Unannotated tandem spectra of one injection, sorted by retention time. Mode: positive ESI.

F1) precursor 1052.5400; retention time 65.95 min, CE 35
strong (>30%): 735.3776 887.4810
medium (5-30%): 562.4327 569.9980 788.5490 806.6267 809.6782
weak (<5%): 442.7831 471.3476 534.2738 587.4660 843.5265 859.6278 1034.2590 1035.1887

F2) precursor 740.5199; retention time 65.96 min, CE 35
strong (>30%): 599.5958
weak (<5%): 248.9703 617.9807 674.6395 704.3179 717.6656

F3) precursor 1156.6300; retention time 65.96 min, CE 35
strong (>30%): 1060.6040 1129.1141 1131.0330 1137.3094
medium (5-30%): 472.4984 522.4974 725.3094 820.0657 922.9208 989.4075 1013.9386 1057.8536 1061.7408 1087.1893 1126.8309 1149.8253
weak (<5%): 324.1720 682.6820 878.0298

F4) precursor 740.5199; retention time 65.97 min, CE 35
strong (>30%): 600.5545
medium (5-30%): 599.9542
weak (<5%): 612.2712 647.6184 658.1523 696.1364 723.6972

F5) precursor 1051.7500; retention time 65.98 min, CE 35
strong (>30%): 564.7319 596.8898 767.6524 789.4349 875.3147 880.0887 898.6141 929.0552 980.8752 990.6676 1021.4537
medium (5-30%): 367.3222 411.0808 738.8254 757.4725 779.6816 859.2688 924.3276 982.1208 986.8784 1001.4070

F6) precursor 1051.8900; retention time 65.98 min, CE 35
strong (>30%): 742.6865 881.1544 887.9856 889.4852 1036.1101 1036.7843 1037.4122
medium (5-30%): 457.9885 685.2927 709.2247 779.2849 831.0924 873.7670 888.7323 917.5995 962.3729 971.2850 972.2158 1014.9656 1025.7522 1033.8184
weak (<5%): 549.0010 570.2773

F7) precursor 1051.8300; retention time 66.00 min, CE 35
strong (>30%): 383.6742 624.2347 786.7379 1035.6865 1041.2576
medium (5-30%): 527.4954 715.2765 733.3286 740.3599 779.8662 782.6072 905.4878 1034.8027
weak (<5%): 676.4670

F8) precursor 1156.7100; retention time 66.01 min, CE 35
strong (>30%): 599.1221 682.3484 908.4156 976.8783 1007.5090 1011.5171 1028.7290 1112.2769 1120.1680 1123.5403
medium (5-30%): 352.6796 425.4563 444.9306 455.2581 566.2769 714.3145 749.3120 779.3012 789.7975 861.6532 888.2439 1057.5410 1066.3108 1131.7336 1133.1133 1137.6494 1138.7898
weak (<5%): 1139.5359

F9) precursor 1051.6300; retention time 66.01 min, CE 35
strong (>30%): 937.0673 953.0684 1001.3418 1010.0658 1021.9613
medium (5-30%): 453.4224 533.3879 707.8340 719.6333 778.5167 796.1476 948.3346 957.0283 969.7778 1022.7565 1034.9565

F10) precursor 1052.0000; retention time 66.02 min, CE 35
strong (>30%): 610.3742 735.5018 742.5126 792.3381 887.4686 930.8145 977.6813 1023.0372 1033.2904 1034.6184 1035.5775 1040.0474
medium (5-30%): 359.1362 691.3992 714.1459 751.5668 754.2672 882.9255 905.7100 921.5966 970.6045 1010.6202 1021.8433 1032.2542

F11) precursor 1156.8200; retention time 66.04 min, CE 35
strong (>30%): 826.4741 842.4592 1127.4000 1133.1823
medium (5-30%): 425.4559 554.5036 583.6658 682.7059 908.4708 960.4935 1011.2601 1092.7729 1095.8933 1112.9241 1138.8074 1139.5476 1140.9862
weak (<5%): 915.5605 1012.1089

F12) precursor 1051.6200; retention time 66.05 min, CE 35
strong (>30%): 778.8064 888.1561 1035.8605
medium (5-30%): 849.8765

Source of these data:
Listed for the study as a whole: food metagenome, blank sample
Instrument: LTQ-FT (Thermo Fisher Scientific)
This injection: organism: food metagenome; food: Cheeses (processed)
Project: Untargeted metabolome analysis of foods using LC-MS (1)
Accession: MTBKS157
